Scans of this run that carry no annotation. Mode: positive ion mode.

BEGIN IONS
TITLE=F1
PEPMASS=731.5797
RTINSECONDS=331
86.0976 2
124.9996 6
184.0725 100
185.0753 42
495.3241 3
729.2068 10
END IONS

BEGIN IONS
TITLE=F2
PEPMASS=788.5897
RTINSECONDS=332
184.0729 13
730.5348 100
788.5886 23
END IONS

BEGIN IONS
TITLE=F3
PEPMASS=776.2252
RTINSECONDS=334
184.0729 43
281.0534 9
341.0181 10
355.0694 23
371.1003 33
429.0853 13
445.1183 16
503.1078 10
593.4482 20
717.4437 24
718.5362 93
730.5372 63
741.1916 13
776.2335 100
END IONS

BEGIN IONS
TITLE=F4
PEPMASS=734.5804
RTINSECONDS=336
184.0731 73
185.0766 24
186.0777 29
187.0811 7
549.4861 100
593.4449 7
593.5025 7
676.5276 5
716.5549 4
731.5449 5
END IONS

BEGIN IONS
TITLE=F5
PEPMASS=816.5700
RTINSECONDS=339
184.0719 11
311.2584 3
337.2754 6
339.2874 52
363.2884 40
365.3039 5
391.3172 4
627.5330 7
756.4782 6
757.5596 5
758.5565 44
781.5403 8
799.5438 27
816.5688 100
END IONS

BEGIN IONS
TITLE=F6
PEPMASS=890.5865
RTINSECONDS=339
327.2872 4
385.2724 15
391.3213 23
613.5188 100
832.5634 4
873.5541 25
890.5834 33
END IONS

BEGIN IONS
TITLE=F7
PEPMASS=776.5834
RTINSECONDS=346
184.0724 18
339.2885 14
340.2931 14
718.5349 100
776.5762 75
END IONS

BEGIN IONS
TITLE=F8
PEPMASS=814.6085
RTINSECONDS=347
184.0728 11
629.5397 2
756.5513 100
814.6036 29
END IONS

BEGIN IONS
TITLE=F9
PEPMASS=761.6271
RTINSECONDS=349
184.0726 22
576.5049 5
703.5742 100
761.6204 18
END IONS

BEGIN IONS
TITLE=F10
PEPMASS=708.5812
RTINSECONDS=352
125.0000 5
184.0729 100
185.0760 52
186.0777 27
706.2825 7
END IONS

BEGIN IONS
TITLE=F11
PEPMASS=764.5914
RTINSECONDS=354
184.0734 15
579.5225 7
623.5012 18
706.5372 100
END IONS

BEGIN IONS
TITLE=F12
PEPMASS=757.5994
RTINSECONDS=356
86.0975 3
124.9996 7
184.0726 100
185.0753 39
755.1378 10
END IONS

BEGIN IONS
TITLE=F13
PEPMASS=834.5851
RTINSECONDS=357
184.0724 14
185.0768 1
207.9973 2
262.0486 4
563.3633 2
647.4495 4
649.5158 15
676.4461 2
732.5439 1
732.5768 1
733.5573 12
734.5579 5
776.5711 3
834.5814 100
END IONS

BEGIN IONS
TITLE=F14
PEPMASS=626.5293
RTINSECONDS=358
253.2195 14
265.2401 3
311.2639 5
327.2469 39
335.2623 7
339.2890 51
573.4811 61
573.5051 21
591.4974 100
609.5156 15
626.5265 55
END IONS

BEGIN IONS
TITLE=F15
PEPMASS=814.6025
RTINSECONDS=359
184.0731 12
629.5402 5
756.5513 100
814.5989 28
END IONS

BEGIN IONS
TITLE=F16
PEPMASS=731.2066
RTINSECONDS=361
184.0727 100
185.0750 13
476.3091 2
669.4910 5
697.4622 2
705.5957 6
706.5522 3
706.5761 7
706.6039 3
707.6027 6
727.5730 7
728.5709 12
729.5487 6
729.6016 4
END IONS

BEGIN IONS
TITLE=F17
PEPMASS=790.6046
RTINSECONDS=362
184.0728 13
649.5113 3
732.5511 100
790.6028 19
END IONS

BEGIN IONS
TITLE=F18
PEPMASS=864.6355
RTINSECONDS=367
284.2914 3
522.5219 45
540.5318 100
679.5576 2
702.5851 3
864.6347 82
END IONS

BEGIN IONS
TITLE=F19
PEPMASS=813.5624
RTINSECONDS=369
341.3025 5
342.3073 4
627.5306 13
628.5359 100
END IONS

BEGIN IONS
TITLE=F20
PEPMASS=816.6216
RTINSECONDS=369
184.0724 14
758.5667 100
816.6136 24
END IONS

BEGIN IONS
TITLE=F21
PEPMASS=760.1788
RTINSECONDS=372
86.0984 2
125.0007 5
184.0737 100
185.0767 28
186.0781 6
758.1478 2
END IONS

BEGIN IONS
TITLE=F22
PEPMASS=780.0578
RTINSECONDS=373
146.9825 10
184.0758 20
575.5026 23
597.4859 80
721.4741 100
721.5651 5
758.5619 22
758.5924 7
759.5667 14
759.5992 6
760.5567 10
760.5942 5
780.0598 5
END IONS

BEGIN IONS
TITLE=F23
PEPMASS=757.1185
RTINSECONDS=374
125.0000 3
184.0732 100
185.0748 7
571.4594 4
576.5037 3
597.4885 3
695.4495 5
732.5527 15
733.5496 11
746.5800 3
754.5290 9
755.1359 5
755.5182 10
755.5632 7
END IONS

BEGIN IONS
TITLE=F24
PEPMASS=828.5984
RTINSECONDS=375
184.0719 42
185.0749 3
600.4976 3
628.5365 10
629.5485 4
643.5590 5
673.5110 3
687.5199 3
741.5205 5
770.5667 100
810.5706 2
810.6115 4
810.6381 2
811.5629 6
END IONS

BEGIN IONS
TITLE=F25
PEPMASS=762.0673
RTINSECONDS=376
124.9992 5
184.0724 100
185.0766 40
186.0766 27
187.0824 5
577.5156 28
621.4901 5
746.5732 3
747.5785 11
758.5438 5
758.5751 18
759.1614 4
759.5795 7
760.5671 12
END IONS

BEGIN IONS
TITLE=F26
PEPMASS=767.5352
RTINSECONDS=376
184.0719 5
624.5083 10
625.5089 12
626.5184 86
747.5798 2
758.5686 12
759.5748 10
767.5359 100
END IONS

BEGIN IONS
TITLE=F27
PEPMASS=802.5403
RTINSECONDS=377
184.0703 27
504.3279 5
526.3213 5
601.5126 5
603.5231 6
603.5532 7
616.5562 5
617.5377 100
627.5320 6
661.5218 94
737.4601 12
784.5527 9
784.5764 17
784.6027 11
END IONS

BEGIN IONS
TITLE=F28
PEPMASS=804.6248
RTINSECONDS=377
184.0722 12
621.4913 3
649.5165 5
745.4794 2
746.5683 100
END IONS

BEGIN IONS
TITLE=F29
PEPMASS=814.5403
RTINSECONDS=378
385.2734 3
629.5501 86
673.5186 46
814.5492 100
END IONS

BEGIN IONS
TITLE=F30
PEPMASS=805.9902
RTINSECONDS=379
184.0728 32
601.5201 3
623.4785 3
623.5007 11
650.5153 8
746.5425 3
746.5778 6
747.4963 15
747.5710 100
748.5541 5
748.5824 5
784.5782 9
785.5754 9
786.5897 5
END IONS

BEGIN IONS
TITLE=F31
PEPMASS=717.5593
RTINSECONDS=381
184.0731 4
575.5024 13
576.5042 100
END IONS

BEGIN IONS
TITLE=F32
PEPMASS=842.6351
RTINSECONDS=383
184.0732 11
784.5840 100
842.6339 22
END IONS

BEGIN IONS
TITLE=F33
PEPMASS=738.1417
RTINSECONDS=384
120.9642 2
164.0079 12
184.0755 23
184.0943 3
185.0748 10
185.0852 4
186.0788 15
575.4775 5
575.5077 21
597.4825 100
695.4438 14
695.4640 41
END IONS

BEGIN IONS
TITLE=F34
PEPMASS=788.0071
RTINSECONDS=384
125.0002 4
184.0729 100
185.0763 39
186.0781 27
187.0808 4
603.5330 10
647.5024 7
745.4753 4
773.5962 4
784.5842 3
785.5925 7
END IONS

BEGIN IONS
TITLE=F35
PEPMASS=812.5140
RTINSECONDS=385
184.0736 35
185.0761 10
186.0770 5
341.3051 7
627.5331 100
812.5149 22
END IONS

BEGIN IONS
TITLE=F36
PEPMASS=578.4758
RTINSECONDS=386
161.1404 3
205.1501 5
219.1961 2
233.1872 10
309.2401 85
311.2568 54
337.2750 6
339.2738 4
339.3010 3
543.4296 23
543.4641 24
561.4290 10
561.4553 6
578.4844 100
END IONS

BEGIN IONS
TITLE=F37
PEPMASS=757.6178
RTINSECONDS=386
125.0008 1
146.9818 2
184.0723 34
185.0755 1
551.5139 1
552.5040 4
573.4797 1
574.4892 7
602.5124 1
697.4648 1
697.4909 2
698.4778 11
757.6119 100
END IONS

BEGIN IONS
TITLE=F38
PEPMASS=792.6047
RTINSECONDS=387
184.0722 15
607.5554 4
649.5165 2
650.5197 4
651.5281 59
734.5693 100
END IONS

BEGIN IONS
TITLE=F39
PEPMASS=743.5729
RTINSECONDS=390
601.5173 10
602.5207 100
734.5616 3
END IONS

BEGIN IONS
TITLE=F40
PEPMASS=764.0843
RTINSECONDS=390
164.0069 3
184.0727 17
185.0748 7
186.0758 3
551.4951 4
578.5120 12
579.5342 100
602.5345 6
623.5013 55
625.5060 7
721.4668 5
734.5538 5
734.5945 3
735.5373 5
END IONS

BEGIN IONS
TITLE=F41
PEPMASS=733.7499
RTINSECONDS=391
124.9993 3
184.0732 100
185.0759 4
732.2241 3
END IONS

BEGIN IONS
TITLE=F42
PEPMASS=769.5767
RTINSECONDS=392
184.0721 8
339.2880 3
340.2921 4
341.2950 2
579.5330 3
580.5331 33
626.5207 20
627.5213 18
628.5259 100
752.5516 3
760.5795 8
761.5915 8
END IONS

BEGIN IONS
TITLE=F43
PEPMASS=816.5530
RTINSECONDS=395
629.5564 2
631.5577 23
675.5282 85
816.5482 100
END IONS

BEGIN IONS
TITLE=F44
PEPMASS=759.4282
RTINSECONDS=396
125.0004 4
184.0730 100
185.0762 11
END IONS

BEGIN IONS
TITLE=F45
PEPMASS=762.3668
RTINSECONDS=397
86.0983 3
125.0003 7
184.0729 100
185.0756 49
186.0774 25
760.1537 10
END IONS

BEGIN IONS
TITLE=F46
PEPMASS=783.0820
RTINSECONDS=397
146.9813 17
184.0729 43
577.5071 12
577.5333 15
578.5154 13
599.5013 100
600.5027 42
723.4644 16
723.4941 91
724.4853 27
724.5110 51
761.5708 31
762.5718 17
762.6049 32
END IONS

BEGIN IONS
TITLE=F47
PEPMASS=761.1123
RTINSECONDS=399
86.0976 4
124.9998 9
184.0725 100
185.0749 14
496.3379 2
758.1565 3
759.1573 3
END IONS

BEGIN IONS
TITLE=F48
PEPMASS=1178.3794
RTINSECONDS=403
184.0767 6
748.5818 21
749.5438 10
760.5818 37
786.5610 12
786.5970 100
787.5844 32
787.6193 21
788.5890 8
788.6160 8
808.5673 19
809.5718 34
810.5959 41
1178.3671 32
END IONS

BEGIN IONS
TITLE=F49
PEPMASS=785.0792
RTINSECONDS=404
125.0001 3
184.0728 100
185.0775 6
602.5255 2
761.5908 4
782.5756 3
785.0774 3
END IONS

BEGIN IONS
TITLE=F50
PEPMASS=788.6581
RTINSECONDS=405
86.0978 3
125.0000 8
184.0730 100
185.0757 56
186.0774 32
505.3452 2
523.3578 3
524.3618 3
786.0899 16
END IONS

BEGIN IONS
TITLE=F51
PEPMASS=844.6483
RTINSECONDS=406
184.0733 11
786.5995 100
844.6489 21
END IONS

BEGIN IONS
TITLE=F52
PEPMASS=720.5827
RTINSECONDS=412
184.0735 16
577.5164 7
578.5165 11
579.5245 66
720.5765 100
END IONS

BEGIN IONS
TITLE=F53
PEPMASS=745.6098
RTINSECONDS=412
265.2527 4
266.2568 3
308.2949 2
309.2982 2
339.2908 2
340.2931 2
602.6104 2
603.5330 31
604.5354 100
606.1528 3
END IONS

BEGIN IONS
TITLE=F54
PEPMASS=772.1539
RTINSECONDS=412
184.0721 40
313.2823 3
339.2918 3
340.2881 11
341.2982 8
342.2990 8
575.5193 5
603.5361 24
627.5336 4
628.5345 21
629.5351 35
629.5671 9
630.5421 100
631.5490 99
END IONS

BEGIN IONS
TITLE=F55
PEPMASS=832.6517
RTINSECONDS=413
184.0730 12
603.5331 2
604.5364 12
745.5613 9
774.5984 100
832.6488 46
END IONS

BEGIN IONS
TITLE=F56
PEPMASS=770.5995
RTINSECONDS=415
341.3044 5
342.3089 7
343.3115 4
627.5344 13
628.5372 21
629.5395 100
END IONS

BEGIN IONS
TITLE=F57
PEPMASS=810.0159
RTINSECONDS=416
124.9982 2
184.0731 100
627.5367 4
808.0222 3
END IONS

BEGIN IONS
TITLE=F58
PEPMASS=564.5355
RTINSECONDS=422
236.2355 2
250.2487 5
262.2503 34
264.2657 23
280.2614 5
284.2967 5
516.5121 5
528.5149 15
546.5226 100
END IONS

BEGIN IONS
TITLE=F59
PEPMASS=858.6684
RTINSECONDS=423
184.0716 12
630.5525 9
675.5345 3
771.5645 6
799.5083 3
799.5392 2
800.6122 100
END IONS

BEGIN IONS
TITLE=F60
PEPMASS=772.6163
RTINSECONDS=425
184.0729 9
629.5498 11
630.5530 17
631.5552 100
END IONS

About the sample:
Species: Homo sapiens
Medium: delipidated serum DMEM
Method: positive mode QTOF lipidomics
Strain: HuH-7 Lok
Treatment: oleic acid 200 uM
Time: 24 h
Material: cultured hepatoma cells
Genotype: GCKR P446L overexpression
Title: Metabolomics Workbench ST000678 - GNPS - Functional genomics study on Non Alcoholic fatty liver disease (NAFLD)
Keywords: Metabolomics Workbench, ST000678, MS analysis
